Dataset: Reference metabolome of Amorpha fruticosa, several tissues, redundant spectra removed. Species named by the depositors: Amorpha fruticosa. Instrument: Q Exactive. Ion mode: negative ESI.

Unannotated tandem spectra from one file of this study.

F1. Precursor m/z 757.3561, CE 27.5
61.9918 (1), 77.0399 (1), 105.0347 (3), 117.0342 (1), 161.0244 (8), 183.0814 (4), 209.0965 (1), 223.8044 (1), 251.0713 (2), 253.0875 (4), 290.2066 (1), 297.0942 (8), 347.1958 (1), 365.1568 (11), 366.1606 (2), 391.1920 (3), 435.1988 (2), 469.1087 (1), 472.2801 (1), 527.1886 (7), 528.1918 (1), 549.1735 (2), 587.2228 (2), 603.2187 (2), 617.2348 (4), 618.2410 (1), 699.2764 (2), 757.3562 (100)

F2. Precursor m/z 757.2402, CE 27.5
59.0138 (4), 96.9602 (100)

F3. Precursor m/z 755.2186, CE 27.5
68.9958 (88), 112.9859 (100)

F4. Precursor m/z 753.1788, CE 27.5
59.0139 (5), 74.0248 (5), 151.0038 (8), 203.0827 (6), 243.0302 (6), 245.0932 (13), 255.0300 (16), 271.0249 (33), 300.0277 (64), 301.0347 (36), 463.0884 (100), 464.0919 (13)

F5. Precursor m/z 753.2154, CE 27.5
133.0296 (7), 138.0562 (12), 284.0318 (5), 285.0402 (11), 297.0405 (15), 298.0475 (12), 299.0554 (11), 305.1145 (8), 327.0510 (47), 328.0537 (5), 357.0618 (34), 447.0934 (100), 448.0966 (11)

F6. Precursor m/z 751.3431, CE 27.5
96.9602 (100)

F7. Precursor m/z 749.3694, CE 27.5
135.0452 (7), 225.0922 (36), 226.0973 (6), 237.0920 (10), 295.1704 (50), 296.1755 (6), 339.1602 (100), 340.1634 (15), 365.2121 (4), 391.1910 (14), 409.2022 (80), 410.2057 (12), 427.2127 (39), 428.2146 (4), 749.3696 (5)

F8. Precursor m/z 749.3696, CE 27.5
85.0660 (5), 107.0505 (4), 135.0454 (9), 213.0920 (7), 225.0923 (22), 226.0976 (5), 237.0917 (4), 267.1392 (4), 295.1705 (28), 339.1602 (56), 340.1637 (9), 391.1916 (29), 409.2022 (100), 410.2051 (16), 427.2127 (6)

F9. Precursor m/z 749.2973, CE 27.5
225.0922 (39), 237.0922 (10), 295.1705 (40), 296.1741 (5), 339.1602 (100), 340.1636 (13)

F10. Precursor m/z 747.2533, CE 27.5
59.0139 (100), 473.1848 (5), 512.1314 (10), 526.1489 (12), 601.1945 (4), 614.2021 (83), 615.2053 (24), 646.1937 (10), 687.2282 (7), 747.2527 (57)

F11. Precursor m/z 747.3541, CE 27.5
225.0922 (18), 237.0927 (4), 281.0822 (15), 295.1706 (12), 299.0914 (5), 339.1602 (22), 345.1861 (33), 363.1966 (16), 379.1921 (7), 381.2073 (19), 407.1863 (16), 425.1972 (100), 426.2002 (13)

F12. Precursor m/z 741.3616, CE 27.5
119.0509 (1), 157.0663 (1), 159.0812 (1), 205.0307 (1), 215.0714 (1), 251.0693 (1), 261.1273 (1), 275.1100 (1), 295.0788 (1), 305.1193 (1), 305.1908 (1), 307.0779 (1), 313.0915 (1), 351.1408 (1), 364.1613 (1), 365.1568 (11), 366.1608 (1), 375.1966 (3), 376.2002 (1), 419.2038 (3), 420.2088 (1), 478.7601 (1), 527.1893 (1), 559.1610 (1), 581.2346 (2), 617.2359 (9), 618.2355 (2), 629.2353 (3), 635.2847 (1), 643.2516 (1), 657.2662 (1), 671.2832 (1), 683.2820 (1), 741.3613 (100)

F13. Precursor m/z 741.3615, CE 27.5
61.9882 (1), 107.0134 (1), 157.0652 (1), 169.0650 (1), 205.0316 (1), 215.0717 (1), 229.0731 (1), 251.0700 (1), 261.1276 (1), 263.1430 (1), 275.1099 (1), 305.1182 (1), 305.1912 (1), 307.0795 (1), 363.1421 (1), 365.1571 (11), 366.1589 (2), 375.1975 (4), 376.1997 (1), 419.2039 (4), 581.2356 (1), 617.2373 (8), 618.2408 (2), 629.2344 (3), 643.2522 (1), 655.2934 (1), 657.2646 (1), 671.2838 (1), 683.2797 (2), 741.3608 (100)

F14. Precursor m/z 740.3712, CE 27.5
61.9883 (100)

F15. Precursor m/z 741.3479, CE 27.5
59.0138 (10), 71.0141 (4), 96.9603 (11), 209.1185 (100), 210.1216 (8), 227.1291 (26), 235.0825 (5), 253.0930 (9), 445.2084 (9), 741.3497 (26)

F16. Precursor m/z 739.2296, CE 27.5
59.0139 (7), 96.9602 (100)

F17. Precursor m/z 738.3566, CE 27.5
61.9884 (100)

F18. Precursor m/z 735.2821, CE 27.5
59.0139 (4), 135.0455 (6), 237.1285 (18), 263.1447 (11), 281.1547 (16), 307.1342 (100), 308.1371 (9), 325.1447 (64), 326.1474 (8)

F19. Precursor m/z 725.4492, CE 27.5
59.0139 (100), 82.9543 (9), 277.2175 (31), 278.2209 (4), 291.2336 (5)

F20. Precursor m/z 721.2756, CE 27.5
363.1415 (4), 365.1577 (7), 579.2187 (3), 627.2168 (4), 629.2393 (2), 655.2558 (3), 684.2943 (2), 685.2984 (43), 686.3008 (11), 721.2753 (100)

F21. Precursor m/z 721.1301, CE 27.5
96.9602 (100)

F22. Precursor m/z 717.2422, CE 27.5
59.0139 (100), 61.9884 (30), 96.9602 (6), 496.1398 (14), 497.1427 (7), 511.1587 (9), 513.1771 (6), 544.1575 (7), 567.1907 (14), 571.1841 (9), 598.2097 (5), 599.2158 (41), 600.2178 (7), 657.2180 (17), 658.2195 (7), 717.2411 (85)

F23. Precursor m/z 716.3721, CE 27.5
61.9884 (100)

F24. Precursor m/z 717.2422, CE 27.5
59.0138 (100), 61.9884 (10), 80.9652 (4), 96.9600 (4), 116.9286 (5), 496.1420 (12), 497.1464 (5), 510.1545 (5), 511.1593 (6), 513.1776 (4), 544.1591 (5), 567.1887 (11), 571.1808 (8), 577.2681 (6), 599.2166 (34), 600.2180 (9), 602.1630 (4), 657.2236 (20), 717.2416 (82)

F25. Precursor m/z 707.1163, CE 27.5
96.9602 (100)

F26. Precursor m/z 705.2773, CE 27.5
96.9602 (20), 229.0979 (6), 243.1138 (12), 244.1213 (6), 255.1140 (5), 257.0932 (28), 259.1088 (12), 272.1168 (16), 275.1040 (15), 290.1274 (10), 334.1174 (7), 349.1405 (100), 350.1438 (10)

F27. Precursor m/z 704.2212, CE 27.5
59.0138 (10), 61.9883 (100), 558.1911 (6)

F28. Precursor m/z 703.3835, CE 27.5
55.0806 (44), 61.9884 (56), 70.0358 (96), 70.0398 (77), 107.1231 (40), 168.0648 (45), 237.0911 (55), 295.1706 (50), 345.1875 (100), 381.2054 (58), 564.8437 (45)

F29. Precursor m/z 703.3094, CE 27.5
96.8603 (1), 154.8285 (1), 161.0247 (1), 205.0316 (4), 229.0645 (1), 251.0715 (1), 281.1003 (2), 296.0868 (1), 297.0959 (1), 305.1194 (1), 307.0788 (1), 309.0940 (2), 311.1094 (2), 327.0803 (1), 328.0767 (4), 333.1309 (1), 349.1235 (1), 364.1587 (1), 365.1570 (11), 366.1605 (1), 376.0143 (1), 527.1902 (1), 541.2043 (6), 542.2065 (1), 559.1610 (1), 563.1972 (1), 587.2299 (1), 601.2388 (1), 603.2551 (2), 617.2366 (8), 618.2394 (1), 631.2511 (6), 632.2544 (1), 633.2309 (1), 645.2376 (2), 703.3093 (100)

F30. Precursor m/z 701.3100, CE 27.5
225.0923 (42), 237.0923 (11), 295.1706 (54), 296.1745 (6), 339.1603 (100), 340.1636 (10), 701.3096 (4)

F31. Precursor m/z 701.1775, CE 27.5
96.9602 (100)

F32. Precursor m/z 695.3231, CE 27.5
70.0094 (4), 225.0921 (39), 237.0923 (10), 295.1704 (41), 296.1740 (4), 339.1601 (100), 340.1640 (11), 355.1552 (8)

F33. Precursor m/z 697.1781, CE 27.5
59.0139 (100)

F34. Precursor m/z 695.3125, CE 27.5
59.0139 (100), 78.9591 (10), 695.3119 (44)

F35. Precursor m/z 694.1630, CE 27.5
59.0139 (7), 108.0219 (7), 117.0348 (5), 134.0376 (81), 138.0199 (85), 149.0609 (8), 160.0168 (7), 175.0402 (10), 178.0273 (10), 193.0508 (100), 194.0541 (6), 414.1043 (5)

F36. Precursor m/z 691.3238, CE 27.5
96.9602 (100)

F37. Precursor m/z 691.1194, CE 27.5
96.9602 (100)

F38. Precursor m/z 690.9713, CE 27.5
59.0139 (54), 174.9927 (27), 217.0031 (100), 374.9924 (72), 375.9950 (5), 532.9816 (15)

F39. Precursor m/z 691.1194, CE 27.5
96.9602 (100)

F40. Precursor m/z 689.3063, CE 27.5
96.9602 (100)
